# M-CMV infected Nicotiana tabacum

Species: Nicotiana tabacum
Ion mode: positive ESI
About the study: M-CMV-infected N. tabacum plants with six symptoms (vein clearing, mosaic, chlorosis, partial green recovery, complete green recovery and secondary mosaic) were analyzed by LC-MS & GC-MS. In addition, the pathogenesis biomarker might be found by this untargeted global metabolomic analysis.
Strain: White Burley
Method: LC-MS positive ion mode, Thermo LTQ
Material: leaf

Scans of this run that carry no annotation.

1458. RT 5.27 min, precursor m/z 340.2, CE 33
peak_mz = [137.0, 177.3, 195.1, 203.0, 221.3, 229.3, 243.1, 261.2, 269.3, 287.3, 304.6, 305.5, 312.1, 322.1];
intensity = [40, 54, 43, 122, 43, 83, 210, 458, 148, 753, 154, 53, 51, 999];

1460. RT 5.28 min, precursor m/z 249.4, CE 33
peak_mz = [193.1, 194.0];
intensity = [999, 124];

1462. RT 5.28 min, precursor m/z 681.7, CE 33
peak_mz = [257.1, 467.5, 468.8, 469.4, 470.4, 663.7, 664.8];
intensity = [34, 278, 132, 999, 252, 109, 43];

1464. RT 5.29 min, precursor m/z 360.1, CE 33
peak_mz = [163.1, 297.3, 342.1, 343.0];
intensity = [210, 30, 200, 999];

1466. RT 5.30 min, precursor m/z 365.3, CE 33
peak_mz = [243.0, 244.2, 319.4, 333.3, 347.5];
intensity = [999, 95, 79, 47, 85];

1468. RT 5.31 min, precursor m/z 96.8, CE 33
peak_mz = [95.9, 96.9];
intensity = [999, 230];

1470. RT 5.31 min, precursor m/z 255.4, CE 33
peak_mz = [130.0, 131.1, 156.0];
intensity = [999, 79, 118];

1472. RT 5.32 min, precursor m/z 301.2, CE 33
peak_mz = [171.1, 245.2, 246.1, 255.3, 283.2];
intensity = [151, 999, 91, 63, 112];

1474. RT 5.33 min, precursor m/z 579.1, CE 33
peak_mz = [301.3];
intensity = [999];

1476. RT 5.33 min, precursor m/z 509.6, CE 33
peak_mz = [185.1, 195.1, 202.9, 259.2, 260.3, 329.2, 347.3, 348.4, 401.4, 440.2, 446.8, 472.2, 490.6, 491.4];
intensity = [195, 90, 999, 969, 63, 109, 859, 189, 70, 115, 95, 91, 77, 174];

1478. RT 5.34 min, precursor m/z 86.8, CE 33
peak_mz = [54.9, 69.0, 74.0, 86.8];
intensity = [1, 2, 1, 999];

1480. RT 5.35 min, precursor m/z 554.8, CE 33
peak_mz = [270.4, 271.4, 283.3, 284.3, 288.4, 298.4, 299.4, 311.4, 312.5, 535.4];
intensity = [987, 150, 413, 49, 32, 542, 91, 999, 143, 35];

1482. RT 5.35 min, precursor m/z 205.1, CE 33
peak_mz = [149.0, 169.2, 170.0, 186.1, 187.0, 188.0];
intensity = [779, 135, 255, 532, 999, 61];

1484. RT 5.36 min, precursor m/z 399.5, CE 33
peak_mz = [198.9, 299.2, 300.3];
intensity = [272, 999, 75];

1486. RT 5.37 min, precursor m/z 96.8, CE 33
peak_mz = [96.0, 97.0];
intensity = [999, 224];

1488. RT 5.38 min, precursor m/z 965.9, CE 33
peak_mz = [519.4, 525.4, 681.5, 682.5, 687.5, 688.6, 803.8, 804.8];
intensity = [70, 38, 999, 291, 425, 114, 89, 33];

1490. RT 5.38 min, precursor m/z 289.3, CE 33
peak_mz = [133.0, 135.1, 161.1, 191.2, 201.3, 205.2, 215.1, 231.1, 245.4, 271.2];
intensity = [35, 40, 33, 31, 39, 33, 52, 212, 69, 999];

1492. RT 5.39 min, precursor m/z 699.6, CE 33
peak_mz = [365.2, 421.4, 537.5, 538.5];
intensity = [61, 31, 999, 275];

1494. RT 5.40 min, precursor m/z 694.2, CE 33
peak_mz = [353.4, 451.4, 467.6, 469.4, 481.6, 497.3, 499.5, 519.7, 557.7, 562.8, 625.7, 663.7, 665.7, 677.5];
intensity = [290, 253, 360, 148, 181, 536, 370, 360, 244, 133, 246, 999, 155, 138];

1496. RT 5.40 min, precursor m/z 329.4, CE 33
peak_mz = [311.3, 312.4];
intensity = [999, 207];

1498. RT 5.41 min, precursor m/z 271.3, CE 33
peak_mz = [119.0, 133.0, 147.0, 149.1, 159.1, 161.1, 163.1, 173.0, 175.1, 187.1, 189.1, 201.2, 215.1, 229.3];
intensity = [198, 204, 340, 221, 278, 290, 243, 461, 195, 444, 321, 642, 999, 387];

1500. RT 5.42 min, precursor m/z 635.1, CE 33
peak_mz = [329.4, 335.4, 336.4, 337.3, 338.4, 339.5, 598.8, 599.7, 616.6, 617.6, 618.7];
intensity = [189, 75, 55, 48, 52, 64, 142, 109, 999, 376, 69];

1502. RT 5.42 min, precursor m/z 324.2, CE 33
peak_mz = [99.9, 221.2, 243.3, 271.2, 280.4, 287.5, 288.4, 289.3, 291.2, 304.5, 305.3, 306.3, 307.2, 309.0];
intensity = [218, 117, 97, 112, 66, 267, 153, 93, 729, 96, 863, 999, 355, 109];

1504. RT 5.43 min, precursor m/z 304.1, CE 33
peak_mz = [199.0, 286.2, 286.9];
intensity = [225, 92, 999];

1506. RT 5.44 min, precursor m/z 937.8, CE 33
peak_mz = [497.5, 519.5, 659.6, 660.6, 681.6, 682.5, 775.8, 776.9];
intensity = [44, 73, 583, 165, 999, 278, 95, 40];

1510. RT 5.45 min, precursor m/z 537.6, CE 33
peak_mz = [185.0, 203.1, 204.2, 259.1, 281.1, 375.5, 376.3, 481.4, 503.0, 504.8, 518.4, 519.1, 520.0, 520.8];
intensity = [251, 999, 93, 763, 129, 634, 94, 123, 189, 162, 107, 403, 181, 105];

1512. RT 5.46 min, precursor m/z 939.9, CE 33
peak_mz = [497.6, 519.5, 659.7, 660.7, 661.7, 681.5, 682.5, 683.5, 775.8, 776.7];
intensity = [32, 43, 553, 260, 52, 999, 515, 112, 74, 53];

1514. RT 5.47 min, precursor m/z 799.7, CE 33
peak_mz = [519.6, 520.7, 521.6, 522.6];
intensity = [999, 282, 910, 269];

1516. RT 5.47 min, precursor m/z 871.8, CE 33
peak_mz = [533.4, 534.5, 592.6, 593.5, 594.5];
intensity = [547, 178, 221, 999, 317];

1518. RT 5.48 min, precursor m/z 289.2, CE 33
peak_mz = [122.9, 133.0, 135.1, 161.0, 179.2, 201.2, 203.3, 205.3, 215.1, 229.3, 231.3, 233.2, 245.3, 271.4];
intensity = [37, 56, 48, 43, 39, 45, 39, 43, 95, 34, 199, 46, 101, 999];

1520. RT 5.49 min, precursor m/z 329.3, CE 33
peak_mz = [147.2, 219.4, 282.3, 283.5, 310.7, 311.3, 312.4];
intensity = [32, 62, 58, 49, 275, 999, 210];

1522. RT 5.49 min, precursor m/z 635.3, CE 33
peak_mz = [329.2];
intensity = [999];

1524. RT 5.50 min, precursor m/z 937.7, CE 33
peak_mz = [519.5, 659.6, 660.6, 681.5, 682.5, 775.8, 776.7];
intensity = [57, 439, 132, 999, 297, 88, 35];

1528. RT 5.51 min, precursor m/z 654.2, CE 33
peak_mz = [637.4];
intensity = [999];

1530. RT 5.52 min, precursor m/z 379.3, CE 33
peak_mz = [250.1, 361.1, 361.9];
intensity = [956, 86, 999];

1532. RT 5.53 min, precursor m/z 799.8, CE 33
peak_mz = [519.6, 520.5, 521.5, 522.6];
intensity = [999, 234, 945, 187];

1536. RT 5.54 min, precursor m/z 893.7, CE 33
peak_mz = [539.4, 540.4, 615.4];
intensity = [999, 287, 63];

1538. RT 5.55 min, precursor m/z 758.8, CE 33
peak_mz = [267.1, 281.0, 298.9, 299.9, 341.2, 429.3, 478.5, 481.4, 491.3, 496.4, 502.9, 503.9, 519.4, 741.6];
intensity = [155, 999, 224, 149, 263, 358, 235, 741, 171, 152, 530, 156, 873, 185];

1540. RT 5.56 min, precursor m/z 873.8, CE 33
peak_mz = [533.5, 534.5, 535.6, 592.7, 593.6, 594.5, 595.5];
intensity = [477, 196, 33, 219, 999, 389, 83];

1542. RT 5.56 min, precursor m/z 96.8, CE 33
peak_mz = [95.9, 97.0];
intensity = [999, 208];

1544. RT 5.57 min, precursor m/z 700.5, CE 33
peak_mz = [269.3, 357.2, 358.3, 375.4, 429.3, 430.3, 495.5, 502.5, 667.6, 668.7, 669.7, 681.4, 682.8, 683.6];
intensity = [65, 564, 65, 65, 999, 220, 68, 46, 691, 288, 76, 267, 280, 377];

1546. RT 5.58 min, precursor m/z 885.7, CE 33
peak_mz = [547.5, 548.5, 575.3, 579.4, 607.4, 608.4, 857.8, 858.8];
intensity = [521, 153, 35, 47, 999, 239, 157, 69];

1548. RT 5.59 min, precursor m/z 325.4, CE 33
peak_mz = [100.0, 112.9, 222.4, 269.1, 279.2, 280.4, 288.5, 292.0, 293.1, 305.5, 306.4, 307.4, 308.4, 310.1];
intensity = [180, 181, 100, 215, 150, 98, 179, 217, 189, 149, 999, 805, 161, 112];

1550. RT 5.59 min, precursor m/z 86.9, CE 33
peak_mz = [86.0, 86.9];
intensity = [56, 999];

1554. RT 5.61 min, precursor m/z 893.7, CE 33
peak_mz = [539.4, 540.4, 615.5];
intensity = [999, 303, 82];

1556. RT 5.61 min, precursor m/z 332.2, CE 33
peak_mz = [253.3, 258.8, 263.1, 269.0, 275.3, 281.3, 286.5, 299.1, 300.5, 303.3, 313.3, 314.5, 315.3, 316.4];
intensity = [95, 45, 46, 110, 57, 55, 44, 62, 51, 42, 442, 394, 999, 44];

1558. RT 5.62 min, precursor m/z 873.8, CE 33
peak_mz = [533.4, 534.5, 535.5, 592.4, 593.4, 594.5, 595.5];
intensity = [463, 176, 36, 131, 999, 371, 75];

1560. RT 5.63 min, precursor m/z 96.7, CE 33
peak_mz = [95.9, 96.9];
intensity = [999, 128];

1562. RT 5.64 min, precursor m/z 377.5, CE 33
peak_mz = [156.1, 205.4, 227.0, 265.3, 309.1, 320.2, 331.3, 332.2, 335.0, 341.5, 345.3, 358.7, 359.3, 360.4];
intensity = [65, 109, 160, 64, 377, 102, 117, 77, 92, 115, 155, 305, 999, 522];

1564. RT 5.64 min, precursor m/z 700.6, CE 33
peak_mz = [269.3, 357.3, 358.4, 374.8, 375.4, 385.3, 411.4, 429.4, 430.4, 681.4, 682.9, 683.6];
intensity = [40, 391, 73, 40, 52, 33, 59, 999, 161, 252, 387, 825];

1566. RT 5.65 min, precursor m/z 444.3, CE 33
peak_mz = [261.2, 306.9, 317.3, 375.2, 399.5, 400.4, 415.2, 416.3, 417.3, 425.2, 427.2, 428.5, 429.4, 430.5];
intensity = [501, 86, 185, 106, 192, 102, 439, 543, 384, 85, 236, 268, 460, 999];

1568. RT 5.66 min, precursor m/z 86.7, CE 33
peak_mz = [86.0, 86.9];
intensity = [56, 999];

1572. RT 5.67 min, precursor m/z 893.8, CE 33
peak_mz = [539.4, 540.4, 615.4];
intensity = [999, 279, 81];

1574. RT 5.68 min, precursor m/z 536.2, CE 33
peak_mz = [281.2, 298.8, 415.3, 462.3, 463.4, 478.5, 479.6, 503.1, 518.5, 519.2];
intensity = [891, 377, 46, 72, 145, 47, 37, 755, 140, 999];

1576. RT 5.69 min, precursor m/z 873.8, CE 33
peak_mz = [533.6, 534.5, 535.6, 592.7, 593.5, 594.5, 595.5];
intensity = [497, 202, 46, 190, 999, 389, 69];

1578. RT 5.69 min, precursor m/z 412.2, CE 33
peak_mz = [283.0, 339.0];
intensity = [84, 999];

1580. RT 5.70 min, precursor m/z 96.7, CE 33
peak_mz = [95.8, 97.0];
intensity = [999, 142];

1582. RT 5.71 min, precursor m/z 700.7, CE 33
peak_mz = [269.3, 325.2, 357.4, 358.3, 375.2, 413.4, 429.3, 430.5, 445.6, 497.5, 669.6, 681.2, 682.4, 683.5];
intensity = [35, 32, 393, 71, 87, 110, 701, 140, 34, 62, 999, 196, 124, 743];

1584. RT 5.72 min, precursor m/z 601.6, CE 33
peak_mz = [221.1, 287.4, 299.3, 301.3, 367.5, 375.4, 393.3, 491.5, 509.5, 520.4, 565.7, 583.0, 583.6, 584.7];
intensity = [280, 39, 46, 70, 54, 42, 106, 295, 281, 102, 103, 152, 999, 87];

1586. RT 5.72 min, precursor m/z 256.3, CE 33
peak_mz = [82.9, 87.9, 97.0, 100.0, 101.9, 115.9, 130.0, 135.1, 144.1, 158.1, 172.2, 186.2, 200.1, 214.3];
intensity = [86, 999, 76, 84, 985, 519, 246, 75, 210, 200, 173, 220, 164, 115];

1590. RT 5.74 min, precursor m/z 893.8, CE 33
peak_mz = [539.5, 540.5, 614.7, 615.4];
intensity = [999, 286, 32, 70];

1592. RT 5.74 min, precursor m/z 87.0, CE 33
peak_mz = [85.9, 86.9];
intensity = [46, 999];

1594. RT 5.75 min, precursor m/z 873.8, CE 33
peak_mz = [533.5, 534.5, 535.5, 592.6, 593.4, 594.5, 595.4];
intensity = [470, 190, 33, 190, 999, 376, 83];

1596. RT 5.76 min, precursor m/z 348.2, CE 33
peak_mz = [331.2];
intensity = [999];

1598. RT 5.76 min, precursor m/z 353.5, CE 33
peak_mz = [197.1, 217.1, 241.4, 259.3, 282.4, 321.3, 335.3];
intensity = [150, 268, 114, 166, 61, 278, 999];

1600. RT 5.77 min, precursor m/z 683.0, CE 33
peak_mz = [347.3, 413.3, 425.3, 511.8, 519.6, 520.5, 584.8, 585.8, 646.8, 649.7, 651.6, 663.7, 664.7, 665.8];
intensity = [105, 202, 99, 54, 74, 78, 59, 64, 73, 83, 78, 99, 999, 208];

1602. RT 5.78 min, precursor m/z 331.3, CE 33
peak_mz = [313.4];
intensity = [999];

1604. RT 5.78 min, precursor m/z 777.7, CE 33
peak_mz = [497.4, 498.5, 521.6, 522.5];
intensity = [626, 121, 999, 254];

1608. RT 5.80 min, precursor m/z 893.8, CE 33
peak_mz = [539.5, 540.5, 615.5];
intensity = [999, 273, 73];

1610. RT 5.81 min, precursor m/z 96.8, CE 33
peak_mz = [95.9, 97.0];
intensity = [999, 131];

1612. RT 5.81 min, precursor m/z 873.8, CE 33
peak_mz = [533.5, 534.6, 535.5, 592.4, 593.4, 594.4, 595.5];
intensity = [418, 184, 35, 123, 999, 367, 71];

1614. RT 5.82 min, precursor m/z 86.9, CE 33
peak_mz = [86.9];
intensity = [999];

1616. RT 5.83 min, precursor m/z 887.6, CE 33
peak_mz = [283.1, 531.4, 547.5, 591.5, 607.4, 608.4, 609.5, 869.6];
intensity = [89, 66, 43, 999, 103, 58, 361, 283];

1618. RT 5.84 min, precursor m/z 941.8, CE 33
peak_mz = [497.5, 523.6, 659.6, 660.6, 685.7, 686.6, 779.8, 780.8];
intensity = [75, 68, 999, 266, 832, 244, 114, 52];

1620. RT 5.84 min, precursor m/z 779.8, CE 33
peak_mz = [497.5, 498.5, 521.6, 522.9, 523.6, 524.6, 595.6, 596.7, 599.1, 719.5, 720.6, 721.7];
intensity = [999, 233, 105, 123, 671, 157, 87, 51, 40, 474, 167, 36];

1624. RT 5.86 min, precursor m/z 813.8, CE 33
peak_mz = [519.5, 520.4, 535.5, 536.4];
intensity = [999, 253, 676, 176];

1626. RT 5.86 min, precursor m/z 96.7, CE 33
peak_mz = [95.9, 96.9];
intensity = [999, 197];

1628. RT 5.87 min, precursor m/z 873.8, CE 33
peak_mz = [533.5, 534.5, 535.5, 592.8, 593.5, 594.5, 595.4];
intensity = [549, 216, 45, 440, 999, 451, 100];

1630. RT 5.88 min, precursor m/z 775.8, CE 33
peak_mz = [493.5, 495.5, 496.5, 521.5, 522.6, 523.5];
intensity = [137, 999, 214, 405, 107, 52];

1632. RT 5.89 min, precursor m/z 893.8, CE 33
peak_mz = [539.5, 540.5, 615.4];
intensity = [999, 287, 87];

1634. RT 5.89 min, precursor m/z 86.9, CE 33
peak_mz = [54.9, 86.8];
intensity = [1, 999];

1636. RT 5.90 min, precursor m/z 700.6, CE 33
peak_mz = [269.3, 357.3, 375.2, 429.3, 430.3, 631.2, 663.9, 665.7, 667.8, 669.6, 670.7, 681.4, 682.9, 683.5];
intensity = [41, 548, 59, 999, 222, 36, 60, 45, 45, 68, 52, 282, 312, 674];

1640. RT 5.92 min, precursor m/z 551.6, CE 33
peak_mz = [175.1, 187.3, 209.2, 223.3, 265.3, 345.4, 349.5, 359.5, 397.5, 411.5, 429.5, 459.5, 495.5, 533.5];
intensity = [236, 167, 160, 203, 147, 368, 143, 149, 144, 205, 355, 191, 297, 999];

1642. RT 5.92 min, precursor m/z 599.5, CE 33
peak_mz = [191.1, 209.3, 221.0, 223.2, 289.3, 361.4, 411.4, 427.5, 429.4, 509.5, 531.5, 549.6, 567.6, 581.7];
intensity = [197, 162, 187, 216, 164, 145, 273, 213, 401, 165, 155, 999, 985, 523];

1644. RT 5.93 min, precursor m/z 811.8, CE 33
peak_mz = [315.3, 519.5, 520.4, 533.5, 534.6];
intensity = [57, 999, 191, 770, 176];

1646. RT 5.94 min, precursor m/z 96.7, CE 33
peak_mz = [55.0, 96.9];
intensity = [6, 999];

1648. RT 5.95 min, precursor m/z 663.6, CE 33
peak_mz = [495.3, 551.4, 607.4, 608.5];
intensity = [90, 571, 999, 41];

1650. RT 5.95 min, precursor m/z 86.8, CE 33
peak_mz = [57.0, 59.0, 69.1, 86.9];
intensity = [1, 1, 1, 999];

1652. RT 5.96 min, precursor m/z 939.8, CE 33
peak_mz = [497.6, 521.5, 659.6, 660.6, 683.5, 684.6, 777.8, 778.8];
intensity = [63, 57, 999, 271, 881, 248, 123, 41];

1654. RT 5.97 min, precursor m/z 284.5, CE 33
peak_mz = [88.0, 101.9, 116.1, 121.0, 130.1, 135.1, 144.1, 158.1, 172.2, 186.1, 200.3, 214.2, 228.2, 242.3];
intensity = [880, 999, 484, 102, 270, 112, 155, 221, 270, 312, 283, 339, 303, 182];

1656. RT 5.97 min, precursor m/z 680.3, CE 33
peak_mz = [423.3, 491.5, 492.4, 505.5, 662.2, 663.4];
intensity = [77, 69, 33, 71, 51, 999];
